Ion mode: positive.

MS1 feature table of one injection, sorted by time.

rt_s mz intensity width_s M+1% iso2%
253 612.526 3.3e4 2 - -
253 624.540 3.2e4 2 - -
253 618.536 3.2e4 2 - -
253 718.284 3.1e4 2 84 -
253 618.817 3.0e4 2 - -
253 619.806 3.0e4 2 - -
253 619.668 2.8e4 3 - -
253 618.247 2.7e4 2 - -
253 858.533 2.6e4 2 - -
253 719.110 2.6e4 2 81 -
253 711.606 2.6e4 2 169 -
253 849.525 2.6e4 2 - -
253 619.526 2.4e4 2 - -
253 619.953 2.3e4 2 - -
253 850.718 2.3e4 2 - -
253 712.767 2.3e4 2 - -
253 850.520 2.2e4 2 - -
253 705.433 2.2e4 2 - -
253 618.677 2.1e4 2 - -
253 718.947 2.0e4 2 152 -
253 867.338 1.9e4 2 83 -
253 858.332 1.9e4 2 - -
253 615.963 1.8e4 2 - -
253 718.786 1.8e4 2 - -
253 850.920 1.7e4 2 - -
253 625.389 3.4e4 2 - -
253 625.245 3.4e4 2 - -
253 624.825 3.3e4 2 - -
253 624.683 3.1e4 2 - -
253 631.823 3.0e4 2 - -
253 726.450 3.0e4 2 74 -
253 625.532 3.0e4 2 - -
253 630.972 2.8e4 2 - -
253 631.537 2.7e4 2 - -
253 625.818 2.1e4 2 - -
253 725.954 2.0e4 2 93 -
253 626.097 2.0e4 2 - -
253 733.128 1.7e4 2 - -
253 727.446 1.7e4 2 - -
253 631.678 3.5e4 2 - -
253 637.969 2.7e4 2 - -
253 625.956 2.1e4 2 - -
253 733.952 2.0e4 2 - -
253 638.111 2.0e4 2 - -
253 740.462 1.9e4 3 - -
253 637.262 1.6e4 2 - -
253 632.387 1.6e4 2 - -
253 733.782 1.6e4 2 88 -
253 637.117 1.5e4 2 - -
253 631.968 1.5e4 2 - -
253 644.403 1.4e4 2 - -
253 632.105 1.4e4 2 - -
253 876.145 1.4e4 2 - -
253 732.959 1.4e4 2 123 -
253 877.333 1.3e4 1 - -
253 740.632 1.2e4 2 - -
253 876.343 1.2e4 2 - -
253 884.750 1.0e4 2 - -
253 272.933 1.0e4 19 - -
253 885.939 9.8e3 2 - -
254 643.405 1.5e4 2 - -
254 644.113 1.5e4 2 - -
254 643.694 1.3e4 2 - -
254 643.550 1.3e4 2 - -
254 875.943 1.3e4 2 - -
254 650.403 1.3e4 2 - -
254 644.258 1.3e4 2 - -
254 649.839 1.2e4 2 - -
254 747.805 1.1e4 2 95 -
254 649.985 1.1e4 2 - -
254 740.794 1.1e4 1 - -
254 747.634 8.7e3 1 - -
254 755.965 8.7e3 2 - -
254 885.739 7.9e3 2 - -
254 579.860 6.8e3 3 - -
254 257.975 5.5e3 3 - -
254 601.875 6.9e3 3 - -
255 307.181 8.2e3 2 - -
255 734.464 7.3e3 14 - -
256 306.242 6.2e3 2 - -
257 479.141 2.2e4 4 16 99
257 470.136 1.0e4 2 25 83
257 439.162 9.8e3 3 - -
257 435.379 7.6e3 2 - -
257 756.447 1.1e4 3 37 -
257 702.439 1.1e4 2 34 -
258 290.073 1.2e4 4 - -
258 202.216 9.8e3 2 - -
258 292.073 5.6e3 5 - -
259 262.113 8.8e3 2 - -
259 245.135 5.9e3 3 - -
259 262.110 7.7e3 3 - -
260 732.490 5.6e3 2 40 -
261 199.182 1.8e4 3 11 -
261 262.236 6.5e3 2 - -
262 738.438 1.1e5 2 31 8
262 716.730 8.1e4 2 17 -
262 558.603 4.0e4 2 - -
262 716.938 2.1e4 2 - -
262 754.413 6.5e3 2 38 -
262 412.285 1.1e4 2 - -
262 430.293 8.2e3 2 27 -
264 245.135 1.1e4 3 - -
264 246.151 4.5e4 3 12 -
265 732.488 3.4e4 2 35 -
265 574.393 1.0e4 2 30 -
265 754.466 9.8e3 2 33 -
265 556.382 7.3e3 2 26 -
267 584.360 3.1e4 2 25 -
267 741.454 1.9e4 2 - -
267 113.963 1.5e4 102 - -
267 583.363 5.8e3 3 - -
268 141.958 7.4e3 37 - -
270 353.248 6.2e3 3 - -
271 232.929 9.4e4 1 - -
271 298.044 3.6e4 1 - -
271 362.888 2.5e4 1 - -
271 188.919 1.3e4 1 - -
271 198.939 1.3e4 105 13 20
271 318.877 1.2e4 1 - -
271 273.955 1.2e4 32 - -
271 231.908 7.8e3 28 - -
272 257.979 5.9e3 16 - -
272 143.996 5.0e4 77 - -
272 139.018 8.1e3 122 - -
272 748.484 1.3e4 2 37 -
274 128.019 1.4e4 123 - -
276 287.173 1.3e4 3 14 -
276 169.045 5.5e3 107 - -
277 185.022 5.5e3 41 - -
277 367.135 1.0e4 3 15 -
278 272.936 1.0e4 6 - -
278 290.944 5.3e3 104 - -
278 250.177 1.5e4 7 - -
278 160.986 8.5e3 106 - -
278 257.979 5.6e3 1 - -
279 700.461 7.7e3 2 35 -
279 158.154 8.6e4 3 8 -
280 279.092 1.0e4 36 21 -
282 271.188 1.2e4 3 14 -
282 231.910 6.3e3 3 - -
283 225.195 3.6e4 3 13 -
284 260.169 9.8e3 4 - -
284 292.153 5.7e4 3 13 -
284 308.126 5.9e3 3 17 -
285 231.907 6.5e3 11 - -
286 156.040 5.7e3 123 17 -
287 260.166 1.8e4 3 - -
287 359.289 7.9e3 2 19 -
290 373.273 4.5e4 3 21 3
290 244.638 1.2e4 3 35 -
290 224.124 9.6e3 3 26 -
290 447.241 8.8e3 3 27 -
290 493.247 7.3e3 3 26 -
290 431.277 6.8e3 3 23 -
291 890.488 3.6e4 4 43 14
291 309.132 1.2e4 3 13 -
291 732.395 8.1e3 4 38 -
293 97.992 4.3e4 107 - -
294 299.183 4.3e4 3 12 -
295 123.040 1.3e4 124 - -
296 230.246 5.1e4 3 14 -
297 142.976 2.7e4 124 - -
299 290.269 4.9e4 3 16 -
299 245.077 5.5e3 2 - -
300 385.306 9.8e3 2 24 -
300 288.291 9.3e3 3 17 -
300 257.979 5.3e3 14 - -
300 272.936 9.6e3 6 - -
301 232.929 8.9e4 1 - -
301 279.095 5.0e4 1 - -
301 218.912 3.4e4 2 - -
301 298.045 3.3e4 1 - -
301 88.953 1.7e4 2 - -
301 188.919 1.2e4 1 - -
301 316.054 1.1e4 1 - -
301 318.877 1.1e4 2 - -
301 101.950 8.4e3 1 - -
301 231.907 8.3e3 28 - -
301 273.955 7.4e3 37 - -
301 151.035 5.9e3 104 - -
301 167.012 2.2e4 123 - -
301 414.299 1.4e4 3 23 -
301 255.945 2.3e4 108 - -
303 272.257 9.3e3 3 - -
303 254.246 5.7e3 3 - -
303 219.897 5.7e3 49 - -
305 200.237 6.0e4 3 13 -
305 112.977 9.7e3 123 - -
305 272.933 9.8e3 7 - -
306 130.966 2.8e4 108 - -
306 288.291 3.7e4 3 16 -
307 491.228 9.5e4 2 19 48
307 215.158 5.5e4 3 12 -
307 535.205 1.8e4 3 21 105
307 318.105 1.5e4 3 15 50
307 443.232 7.4e3 3 26 -
307 216.158 6.0e3 3 - -
308 128.950 1.7e4 124 - -
309 713.408 1.0e4 3 - -
